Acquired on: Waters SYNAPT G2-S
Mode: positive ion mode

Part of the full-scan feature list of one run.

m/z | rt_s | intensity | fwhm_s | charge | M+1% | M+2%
368.425 | 699 | 2.6e2 | 48 | - | - | -
179.128 | 699 | 2.5e2 | 36 | - | - | -
208.116 | 699 | 2.1e2 | 36 | - | - | -
373.120 | 702 | 8.2e2 | 44 | 1 | 32 | -
758.219 | 702 | 5.5e2 | 23 | - | - | -
335.126 | 702 | 5.5e2 | 107 | - | - | -
220.144 | 702 | 3.7e2 | 33 | - | - | -
137.071 | 702 | 3.4e2 | 120 | - | - | -
376.258 | 702 | 3.3e2 | 31 | - | - | -
166.134 | 702 | 3.3e2 | 31 | - | - | -
355.152 | 702 | 1.9e2 | 15 | - | - | -
420.885 | 702 | 1.9e2 | 24 | - | - | -
759.224 | 707 | 6.4e2 | 15 | - | - | -
734.805 | 707 | 5.5e2 | 56 | - | - | -
231.099 | 707 | 4.3e2 | 144 | - | - | -
393.295 | 707 | 2.7e2 | 20 | - | - | -
354.286 | 710 | 9.6e2 | 72 | - | - | -
289.068 | 710 | 6.5e2 | 155 | - | - | -
147.092 | 710 | 4.8e2 | 112 | - | - | -
389.097 | 710 | 4.8e2 | 20 | - | - | -
163.123 | 710 | 4.4e2 | 176 | - | - | -
249.049 | 710 | 4.2e2 | 23 | - | - | -
166.952 | 710 | 4.1e2 | 31 | - | - | -
127.087 | 710 | 3.8e2 | 72 | - | - | -
167.080 | 710 | 3.6e2 | 52 | - | - | -
227.128 | 710 | 3.4e2 | 59 | - | - | -
160.087 | 710 | 2.7e2 | 52 | - | - | -
192.911 | 710 | 2.3e2 | 39 | - | - | -
312.165 | 710 | 2.2e2 | 33 | - | - | -
357.147 | 714 | 8.7e2 | 33 | - | - | -
139.123 | 714 | 8.4e2 | 96 | - | - | -
650.852 | 714 | 4.9e2 | 71 | - | - | -
190.134 | 714 | 4.8e2 | 56 | - | - | -
468.803 | 714 | 3.7e2 | 56 | - | - | -
155.155 | 714 | 3.3e2 | 151 | - | - | -
329.229 | 714 | 2.8e2 | 39 | - | - | -
286.950 | 714 | 2.7e2 | 44 | - | - | -
396.877 | 714 | 2.6e2 | 23 | - | - | -
691.496 | 714 | 2.4e2 | 23 | - | - | -
438.858 | 714 | 2.2e2 | 28 | - | - | -
259.080 | 714 | 1.8e2 | 28 | - | - | -
423.143 | 714 | 1.8e2 | 24 | - | - | -
360.241 | 718 | 5.6e2 | 36 | - | - | -
421.143 | 718 | 5.4e2 | 28 | - | - | -
191.130 | 718 | 5.3e2 | 40 | - | - | -
818.769 | 718 | 4.1e2 | 103 | - | - | -
444.243 | 718 | 3.5e2 | 88 | - | - | -
371.127 | 718 | 3.2e2 | 23 | - | - | -
421.314 | 718 | 3.0e2 | 71 | - | - | -
465.178 | 718 | 2.5e2 | 20 | - | - | -
150.091 | 718 | 2.3e2 | 64 | - | - | -
126.067 | 718 | 2.3e2 | 41 | - | - | -
191.029 | 718 | 1.9e2 | 39 | - | - | -
234.894 | 722 | 5.1e2 | 56 | - | - | -
139.087 | 722 | 4.8e2 | 88 | - | - | -
156.043 | 722 | 3.6e2 | 100 | - | - | -
174.103 | 722 | 3.5e2 | 103 | - | - | -
100.076 | 722 | 3.1e2 | 41 | - | - | -
205.144 | 722 | 2.1e2 | 39 | - | - | -
750.779 | 727 | 7.6e2 | 48 | - | - | -
179.118 | 727 | 4.0e2 | 36 | - | - | -
192.151 | 727 | 3.4e2 | 39 | - | - | -
287.147 | 727 | 2.6e2 | 43 | - | - | -
177.102 | 727 | 2.0e2 | 56 | - | - | -
311.256 | 730 | 5.9e2 | 76 | - | - | -
332.330 | 730 | 4.6e2 | 28 | - | - | -
318.125 | 730 | 4.3e2 | 124 | - | - | -
787.581 | 730 | 3.7e2 | 28 | - | - | -
385.291 | 730 | 2.4e2 | 36 | - | - | -
494.810 | 735 | 5.7e2 | 28 | - | - | -
761.568 | 735 | 5.3e2 | 28 | - | - | -
180.114 | 735 | 4.5e2 | 48 | - | - | -
182.191 | 735 | 3.6e2 | 39 | - | - | -
684.797 | 735 | 3.1e2 | 44 | - | - | -
177.138 | 735 | 2.6e2 | 63 | - | - | -
719.521 | 735 | 2.5e2 | 48 | - | - | -
824.717 | 735 | 2.2e2 | 15 | - | - | -
261.111 | 738 | 8.3e2 | 28 | - | - | -
331.209 | 738 | 7.0e2 | 99 | - | - | -
614.807 | 738 | 6.5e2 | 59 | - | - | -
144.081 | 738 | 5.2e2 | 20 | - | - | -
400.216 | 738 | 5.1e2 | 39 | - | - | -
465.171 | 738 | 4.5e2 | 61 | - | - | -
355.287 | 738 | 4.0e2 | 28 | - | - | -
313.163 | 738 | 3.9e2 | 51 | - | - | -
679.011 | 738 | 3.2e2 | 16 | - | - | -
373.219 | 738 | 2.6e2 | 24 | - | - | -
634.987 | 742 | 5.5e2 | 36 | - | - | -
152.082 | 742 | 3.4e2 | 103 | - | - | -
643.383 | 742 | 3.4e2 | 28 | - | - | -
639.976 | 746 | 9.4e2 | 28 | 3 | 111 | -
605.298 | 746 | 9.0e2 | 40 | - | - | -
630.017 | 746 | 6.3e2 | 12 | - | - | -
565.994 | 746 | 5.7e2 | 28 | 3 | 118 | -
669.656 | 746 | 4.6e2 | 23 | - | - | -
103.076 | 746 | 4.5e2 | 179 | - | - | -
689.990 | 746 | 3.6e2 | 40 | - | - | -
576.644 | 750 | 1.1e3 | 28 | 3 | 86 | -
610.622 | 750 | 1.1e3 | 28 | 3 | 98 | -
605.995 | 750 | 9.8e2 | 36 | 3 | 117 | -
619.973 | 750 | 8.4e2 | 28 | 3 | 77 | -
354.284 | 750 | 8.3e2 | 84 | - | - | -
669.326 | 750 | 8.0e2 | 32 | - | - | -
599.016 | 750 | 8.0e2 | 28 | 3 | 79 | -
613.693 | 750 | 8.0e2 | 33 | 3 | 75 | -
615.343 | 750 | 7.2e2 | 16 | - | - | -
591.984 | 750 | 5.8e2 | 36 | - | - | -
635.346 | 750 | 5.3e2 | 33 | 3 | 107 | -
620.669 | 750 | 5.1e2 | 40 | 3 | 107 | -
645.297 | 750 | 4.7e2 | 28 | 3 | 134 | -
564.343 | 750 | 4.4e2 | 43 | - | - | -
655.315 | 750 | 4.2e2 | 48 | - | - | -
230.139 | 750 | 4.2e2 | 36 | - | - | -
285.132 | 750 | 4.1e2 | 60 | - | - | -
561.968 | 755 | 1.3e3 | 25 | 3 | 88 | -
556.644 | 755 | 1.3e3 | 28 | 3 | 97 | -
625.299 | 755 | 1.2e3 | 25 | 3 | 69 | -
600.668 | 755 | 1.2e3 | 33 | 3 | 67 | -
111.092 | 755 | 1.2e3 | 224 | - | - | -
585.998 | 755 | 1.0e3 | 32 | 3 | 101 | -
595.949 | 755 | 9.6e2 | 32 | 3 | 86 | -
554.990 | 755 | 8.5e2 | 28 | 3 | 106 | -
527.293 | 755 | 8.4e2 | 28 | 3 | 84 | -
152.119 | 755 | 8.3e2 | 155 | - | - | -
584.341 | 755 | 8.2e2 | 33 | 3 | 127 | -
562.301 | 755 | 7.6e2 | 45 | 3 | 106 | -
634.650 | 755 | 7.4e2 | 25 | - | - | -
271.188 | 755 | 7.1e2 | 231 | - | - | -
176.119 | 755 | 7.0e2 | 61 | - | - | -
579.020 | 755 | 7.0e2 | 25 | - | - | -
649.326 | 755 | 6.5e2 | 32 | 3 | 64 | -
589.667 | 755 | 5.5e2 | 20 | - | - | -
593.692 | 755 | 5.0e2 | 16 | 3 | 114 | -
347.131 | 755 | 4.9e2 | 180 | - | - | -
596.980 | 755 | 4.0e2 | 28 | - | - | -
586.596 | 755 | 4.0e2 | 36 | - | - | -
823.470 | 755 | 3.4e2 | 32 | - | - | -
192.113 | 755 | 3.2e2 | 87 | - | - | -
541.969 | 758 | 1.9e3 | 16 | 3 | 55 | -
591.317 | 758 | 1.4e3 | 25 | 3 | 94 | -
808.400 | 758 | 1.4e3 | 32 | 2 | 87 | -
377.120 | 758 | 1.3e3 | 196 | - | - | -
816.387 | 758 | 1.2e3 | 23 | 2 | 73 | -
590.622 | 758 | 1.2e3 | 16 | 3 | 78 | -
569.667 | 758 | 1.2e3 | 36 | - | - | -
757.432 | 758 | 1.1e3 | 28 | 2 | 95 | -
547.291 | 758 | 1.1e3 | 20 | 3 | 77 | -
794.381 | 758 | 9.8e2 | 28 | 2 | 82 | -
575.948 | 758 | 9.6e2 | 20 | 3 | 82 | -
595.349 | 758 | 9.3e2 | 48 | - | - | -
536.645 | 758 | 9.1e2 | 25 | 3 | 64 | -
838.401 | 758 | 8.7e2 | 25 | 2 | 110 | -
551.320 | 758 | 8.7e2 | 23 | 3 | 79 | -
779.448 | 758 | 8.6e2 | 33 | 2 | 95 | -
326.378 | 758 | 8.5e2 | 156 | - | - | -
233.078 | 758 | 8.2e2 | 241 | - | - | -
605.635 | 758 | 7.7e2 | 25 | 3 | 76 | -
801.459 | 758 | 7.5e2 | 20 | 2 | 87 | -
601.276 | 758 | 7.3e2 | 32 | 3 | 98 | -
630.622 | 758 | 7.3e2 | 28 | 3 | 113 | -
800.416 | 758 | 7.0e2 | 40 | - | - | -
566.597 | 758 | 6.6e2 | 28 | 3 | 118 | -
604.346 | 758 | 6.6e2 | 36 | - | - | -
561.275 | 758 | 6.0e2 | 40 | - | - | -
581.971 | 758 | 5.9e2 | 25 | - | - | -
532.618 | 758 | 5.7e2 | 41 | 3 | 83 | -
615.352 | 758 | 5.6e2 | 28 | - | - | -
581.005 | 758 | 5.2e2 | 21 | - | - | -
827.931 | 758 | 5.0e2 | 36 | - | - | -
577.365 | 758 | 4.9e2 | 20 | - | - | -
732.941 | 758 | 4.5e2 | 20 | - | - | -
554.998 | 758 | 4.3e2 | 25 | - | - | -
802.867 | 758 | 4.3e2 | 25 | - | - | -
599.975 | 758 | 3.9e2 | 16 | - | - | -
764.375 | 763 | 1.8e3 | 20 | 2 | 74 | -
123.092 | 763 | 1.8e3 | 236 | - | - | -
772.363 | 763 | 1.4e3 | 20 | 2 | 62 | -
735.417 | 763 | 1.4e3 | 15 | 2 | 65 | -
750.347 | 763 | 1.4e3 | 23 | 2 | 83 | -
720.349 | 763 | 1.2e3 | 25 | 2 | 78 | -
830.413 | 763 | 1.1e3 | 28 | 2 | 64 | -
691.895 | 763 | 1.1e3 | 23 | 2 | 54 | -
771.459 | 763 | 1.0e3 | 23 | - | - | -
721.393 | 763 | 1.0e3 | 17 | 2 | 57 | -
778.399 | 763 | 9.7e2 | 20 | - | - | -
699.378 | 763 | 9.5e2 | 25 | - | - | -
549.667 | 763 | 9.0e2 | 23 | 3 | 92 | -
794.368 | 763 | 9.0e2 | 36 | 2 | 89 | -
581.272 | 763 | 8.7e2 | 28 | 3 | 116 | -
705.423 | 763 | 8.2e2 | 28 | 2 | 54 | -
710.929 | 763 | 8.1e2 | 20 | - | - | -
780.348 | 763 | 8.1e2 | 20 | - | - | -
702.939 | 763 | 7.7e2 | 17 | 2 | 70 | -
765.417 | 763 | 7.2e2 | 16 | - | - | -
615.945 | 763 | 7.1e2 | 25 | 3 | 98 | -
747.468 | 763 | 7.1e2 | 16 | - | - | -
661.895 | 763 | 7.0e2 | 20 | - | - | -
743.407 | 763 | 6.7e2 | 36 | - | - | -
540.316 | 763 | 6.5e2 | 28 | 3 | 93 | -
564.676 | 763 | 6.5e2 | 53 | - | - | -
